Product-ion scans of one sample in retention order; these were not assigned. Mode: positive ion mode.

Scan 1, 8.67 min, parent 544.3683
BIG PEAKS (>40%)	81.032 117.092 169.180 174.113 227.202 273.199 525.351 541.364
MID-SIZE PEAKS (10-40%)	89.058 135.100 175.135 213.122 232.113 233.171 253.125 360.246 439.283 541.540

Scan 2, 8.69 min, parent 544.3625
BIG PEAKS (>40%)	544.360
MID-SIZE PEAKS (10-40%)	81.029 117.093 177.108 227.202
SMALL PEAKS (<10%)	113.075 118.096 132.072 171.138 201.124 209.133 227.136 233.171 244.168 273.187 360.314 541.543 542.391

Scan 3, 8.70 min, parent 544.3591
BIG PEAKS (>40%)	544.360
MID-SIZE PEAKS (10-40%)	203.042 227.202 359.229 409.054
SMALL PEAKS (<10%)	87.044 115.110 117.090 135.077 244.932 246.997 262.193 301.203 380.749 428.069 503.311 541.535 541.829

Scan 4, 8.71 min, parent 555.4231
BIG PEAKS (>40%)	555.429
SMALL PEAKS (<10%)	81.031 88.046 109.101 117.094 124.089 129.085 190.896 195.008 258.124 294.985 307.123 313.254 367.699 384.757 553.192 553.386 553.847

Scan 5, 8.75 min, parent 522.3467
BIG PEAKS (>40%)	87.042 117.093 121.032 192.900 208.912 210.914 211.088 254.025 254.057 259.162 270.152 308.836 345.829 352.189 461.374 483.314 496.835 519.246

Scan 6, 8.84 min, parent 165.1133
BIG PEAKS (>40%)	124.084 148.084
MID-SIZE PEAKS (10-40%)	83.055 84.046 122.085

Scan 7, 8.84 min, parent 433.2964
BIG PEAKS (>40%)	98.983 433.299
MID-SIZE PEAKS (10-40%)	180.982 197.011 213.004 214.987 231.013 431.269 431.351
SMALL PEAKS (<10%)	116.988 141.156 186.107 193.101 228.993 247.020 267.096 282.096 430.248

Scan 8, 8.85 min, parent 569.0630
BIG PEAKS (>40%)	310.312
MID-SIZE PEAKS (10-40%)	117.095 133.103 145.101 177.113 198.986 227.123 257.960 265.196 282.279 371.239 429.787 532.187 540.014 544.384 565.587 566.326 566.573

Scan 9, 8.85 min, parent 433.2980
BIG PEAKS (>40%)	98.983
MID-SIZE PEAKS (10-40%)	194.995 213.008 431.355
SMALL PEAKS (<10%)	99.116 100.990 180.977 196.043 196.971 197.008 197.020 198.990 227.176 229.001 247.012 267.173 414.349 430.294

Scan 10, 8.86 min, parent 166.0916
BIG PEAKS (>40%)	124.087
SMALL PEAKS (<10%)	84.044 95.049 98.099 108.085 121.076 123.088 148.085 149.074 164.077

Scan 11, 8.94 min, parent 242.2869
BIG PEAKS (>40%)	242.283
MID-SIZE PEAKS (10-40%)	85.099
SMALL PEAKS (<10%)	226.177

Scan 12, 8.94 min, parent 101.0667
BIG PEAKS (>40%)	101.069
SMALL PEAKS (<10%)	85.027

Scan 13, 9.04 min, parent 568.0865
BIG PEAKS (>40%)	117.092 175.132 282.283 310.311 565.570
MID-SIZE PEAKS (10-40%)	87.042 108.089 146.114 215.166 233.171 246.203 281.309 283.280 291.215 299.302 311.309 371.112 566.567

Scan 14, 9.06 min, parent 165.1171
BIG PEAKS (>40%)	124.087
MID-SIZE PEAKS (10-40%)	148.081 165.114
SMALL PEAKS (<10%)	83.060 123.115 125.090

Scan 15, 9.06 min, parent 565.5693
BIG PEAKS (>40%)	282.281 310.313 565.571
MID-SIZE PEAKS (10-40%)	108.087 117.092 175.140 233.176 283.282 299.309 309.329 311.319 327.336
SMALL PEAKS (<10%)	269.133 281.262 281.293 298.153 328.340 331.183

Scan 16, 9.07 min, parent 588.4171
BIG PEAKS (>40%)	558.013 586.052
MID-SIZE PEAKS (10-40%)	174.121 185.148 186.118 215.145 226.971 228.212 243.947 253.164 255.170 273.191 345.909 438.289 455.976 545.377 585.430 585.480

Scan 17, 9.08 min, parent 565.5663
BIG PEAKS (>40%)	282.281 310.311 565.570
MID-SIZE PEAKS (10-40%)	117.090 281.293 283.280 299.307 309.319 311.317 327.336
SMALL PEAKS (<10%)	87.042 175.127 263.844 284.292 300.288 328.340 562.330 563.382

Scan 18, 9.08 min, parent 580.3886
BIG PEAKS (>40%)	580.389
SMALL PEAKS (<10%)	81.029 157.100 175.129 227.198 233.173 242.149 273.186 282.267 300.311 310.309 324.291 437.789 495.318 552.772 564.370 577.429 577.913

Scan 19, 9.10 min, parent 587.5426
BIG PEAKS (>40%)	587.547
MID-SIZE PEAKS (10-40%)	117.090 166.121 176.133 177.138 190.911 191.908 212.911 224.891 226.250 284.827 290.923 325.220 413.737 508.936 558.013 582.747 585.393

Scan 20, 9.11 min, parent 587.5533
BIG PEAKS (>40%)	587.551
MID-SIZE PEAKS (10-40%)	99.083 117.089 175.131 244.164 558.008 586.019
SMALL PEAKS (<10%)	101.098 146.912 149.076 275.999 416.992 467.322 487.345 488.328 531.238 545.376 575.438

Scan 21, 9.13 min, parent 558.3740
BIG PEAKS (>40%)	558.372
MID-SIZE PEAKS (10-40%)	84.043 123.091 124.086 126.065 131.017 175.135 190.906 215.149 216.930 222.974 227.097 233.080 489.895 499.845 513.374 552.934 555.447

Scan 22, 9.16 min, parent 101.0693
BIG PEAKS (>40%)	101.070
MID-SIZE PEAKS (10-40%)	100.076
SMALL PEAKS (<10%)	101.109

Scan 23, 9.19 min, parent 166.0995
BIG PEAKS (>40%)	124.088 166.098
SMALL PEAKS (<10%)	83.062 84.045 85.045 96.078 107.087 125.072 125.088 148.083 149.072

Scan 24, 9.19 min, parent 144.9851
BIG PEAKS (>40%)	121.966
MID-SIZE PEAKS (10-40%)	104.046 123.966 131.960 144.981
SMALL PEAKS (<10%)	103.943 122.971 129.034

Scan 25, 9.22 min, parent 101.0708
BIG PEAKS (>40%)	100.076 101.069
SMALL PEAKS (<10%)	100.661

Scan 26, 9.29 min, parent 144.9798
BIG PEAKS (>40%)	121.966
MID-SIZE PEAKS (10-40%)	104.047 131.962 144.982
SMALL PEAKS (<10%)	85.040 123.967 129.027

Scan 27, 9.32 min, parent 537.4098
BIG PEAKS (>40%)	282.280 537.415
MID-SIZE PEAKS (10-40%)	101.069 211.041 281.306 283.284 371.166 535.376
SMALL PEAKS (<10%)	80.951 89.058 167.054 228.972 249.218 252.108 299.059 299.718 372.075 494.364

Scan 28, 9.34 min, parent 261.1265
BIG PEAKS (>40%)	90.976 149.109 165.161 189.087

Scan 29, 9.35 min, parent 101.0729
BIG PEAKS (>40%)	101.070
MID-SIZE PEAKS (10-40%)	100.074
SMALL PEAKS (<10%)	100.037

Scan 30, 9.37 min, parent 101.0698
BIG PEAKS (>40%)	101.071
MID-SIZE PEAKS (10-40%)	100.075
SMALL PEAKS (<10%)	101.019 101.034

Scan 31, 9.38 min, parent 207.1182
BIG PEAKS (>40%)	148.087 165.113 166.096
MID-SIZE PEAKS (10-40%)	83.063 124.086 149.093 150.067 163.087 164.092 165.050 167.112 189.104 190.094 191.103

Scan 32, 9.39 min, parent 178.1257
BIG PEAKS (>40%)	178.123
MID-SIZE PEAKS (10-40%)	119.049 137.104
SMALL PEAKS (<10%)	149.106

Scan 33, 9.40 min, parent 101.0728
BIG PEAKS (>40%)	101.072
SMALL PEAKS (<10%)	83.023

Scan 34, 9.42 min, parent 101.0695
BIG PEAKS (>40%)	101.071
MID-SIZE PEAKS (10-40%)	100.076
SMALL PEAKS (<10%)	100.112 100.949

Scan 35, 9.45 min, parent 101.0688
BIG PEAKS (>40%)	101.070
MID-SIZE PEAKS (10-40%)	100.076
SMALL PEAKS (<10%)	101.044

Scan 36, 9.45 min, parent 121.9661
BIG PEAKS (>40%)	121.967
MID-SIZE PEAKS (10-40%)	103.952

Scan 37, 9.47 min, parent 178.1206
BIG PEAKS (>40%)	178.123
MID-SIZE PEAKS (10-40%)	119.049 138.096
SMALL PEAKS (<10%)	91.057 134.062 135.029 151.089

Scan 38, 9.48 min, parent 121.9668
BIG PEAKS (>40%)	121.966
MID-SIZE PEAKS (10-40%)	121.075
SMALL PEAKS (<10%)	122.095

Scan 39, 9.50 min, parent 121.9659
BIG PEAKS (>40%)	121.966 122.073 122.095
MID-SIZE PEAKS (10-40%)	122.139

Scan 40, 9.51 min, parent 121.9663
BIG PEAKS (>40%)	121.965
MID-SIZE PEAKS (10-40%)	122.072 122.097
SMALL PEAKS (<10%)	121.040 122.034

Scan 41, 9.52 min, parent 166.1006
BIG PEAKS (>40%)	124.087 166.098
SMALL PEAKS (<10%)	82.060 83.062 84.045 123.088 125.069 125.092 142.963 148.093 150.103

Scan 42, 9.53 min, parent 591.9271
BIG PEAKS (>40%)	588.549 591.932
MID-SIZE PEAKS (10-40%)	101.100 157.077 227.195 254.011 283.255 309.329 310.311 311.315 429.983 440.304 588.424 588.494 589.391 589.427 590.073 590.394

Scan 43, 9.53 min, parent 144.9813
BIG PEAKS (>40%)	121.966
MID-SIZE PEAKS (10-40%)	131.962 144.982
SMALL PEAKS (<10%)	85.038 104.045 123.968

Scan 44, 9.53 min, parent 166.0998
BIG PEAKS (>40%)	124.086 166.098
MID-SIZE PEAKS (10-40%)	148.085
SMALL PEAKS (<10%)	81.043 83.045 83.061 84.044 107.058 125.064 125.086 126.056 126.076 149.067 149.087 150.064

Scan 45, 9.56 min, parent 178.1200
BIG PEAKS (>40%)	178.123
MID-SIZE PEAKS (10-40%)	119.048
SMALL PEAKS (<10%)	135.058 138.037 138.071 141.089 143.963 174.176

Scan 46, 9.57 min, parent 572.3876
BIG PEAKS (>40%)	572.393
MID-SIZE PEAKS (10-40%)	101.068 113.135 222.161 407.026 569.310 569.564 570.421
SMALL PEAKS (<10%)	139.094 196.869 233.067 235.900 400.988 527.355 532.981 567.687 569.896 570.743

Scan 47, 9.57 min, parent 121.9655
BIG PEAKS (>40%)	121.965
SMALL PEAKS (<10%)	98.951

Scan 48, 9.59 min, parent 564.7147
BIG PEAKS (>40%)	282.280 310.311 562.327 564.718
MID-SIZE PEAKS (10-40%)	99.080 180.864 225.775 242.934 281.294 299.303 327.334 507.099 561.323 561.367
SMALL PEAKS (<10%)	140.041 151.011 168.037 170.028

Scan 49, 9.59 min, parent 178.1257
BIG PEAKS (>40%)	178.123
MID-SIZE PEAKS (10-40%)	119.048 136.085
SMALL PEAKS (<10%)	84.077 107.064 122.089 133.082 137.109 138.114 139.091 159.114 161.105

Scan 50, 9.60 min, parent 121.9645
BIG PEAKS (>40%)	121.965
MID-SIZE PEAKS (10-40%)	95.058

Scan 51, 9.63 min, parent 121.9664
BIG PEAKS (>40%)	121.966
SMALL PEAKS (<10%)	82.065 107.058

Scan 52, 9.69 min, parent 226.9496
BIG PEAKS (>40%)	90.976
MID-SIZE PEAKS (10-40%)	159.968 211.137
SMALL PEAKS (<10%)	80.947 85.100 111.117 158.960 169.024 173.108 184.197 186.106

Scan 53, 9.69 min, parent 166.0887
BIG PEAKS (>40%)	124.087
SMALL PEAKS (<10%)	83.058 84.045 85.040 120.081 124.064 125.090 138.110 139.123 148.085 149.085

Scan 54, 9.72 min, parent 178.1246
BIG PEAKS (>40%)	178.122
MID-SIZE PEAKS (10-40%)	119.049
SMALL PEAKS (<10%)	95.084 135.054

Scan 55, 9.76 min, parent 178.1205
BIG PEAKS (>40%)	81.999 109.073 119.048 119.084
MID-SIZE PEAKS (10-40%)	91.052 95.057 119.031

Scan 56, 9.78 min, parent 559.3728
BIG PEAKS (>40%)	559.376
MID-SIZE PEAKS (10-40%)	158.966 184.887 273.968 307.168 515.305 516.328 557.362 557.400
SMALL PEAKS (<10%)	87.045 107.967 163.915 168.034 200.955 310.313 444.962 513.297 523.022

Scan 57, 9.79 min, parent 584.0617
BIG PEAKS (>40%)	582.359 584.066
MID-SIZE PEAKS (10-40%)	80.946 188.986 190.903 193.831 206.909 246.100 282.285 286.972 537.515 581.280
SMALL PEAKS (<10%)	150.106 254.059 254.985 267.119 357.189 416.182

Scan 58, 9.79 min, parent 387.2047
BIG PEAKS (>40%)	80.946 172.120 218.913 219.006 259.097 283.149 302.822 304.917 324.320 326.913 341.197 346.162 385.213 385.285
MID-SIZE PEAKS (10-40%)	120.976 162.908 344.673 350.124

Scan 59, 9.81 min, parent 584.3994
BIG PEAKS (>40%)	582.367
MID-SIZE PEAKS (10-40%)	175.953 204.975 251.088 282.275 421.009 537.535 558.016 568.940 581.367 582.857 584.401
SMALL PEAKS (<10%)	147.009 157.124 241.914 243.215 300.210 366.984

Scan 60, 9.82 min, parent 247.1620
BIG PEAKS (>40%)	124.087
MID-SIZE PEAKS (10-40%)	206.140
SMALL PEAKS (<10%)	80.947 106.085 125.091 147.016 148.087 189.116 201.087 205.136 229.122 230.125

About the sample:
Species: Homo sapiens
Mass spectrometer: maXis
Study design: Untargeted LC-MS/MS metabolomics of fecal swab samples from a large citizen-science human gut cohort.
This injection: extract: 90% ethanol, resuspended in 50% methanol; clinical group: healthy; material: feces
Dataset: AmericanGut3K dataset
MassIVE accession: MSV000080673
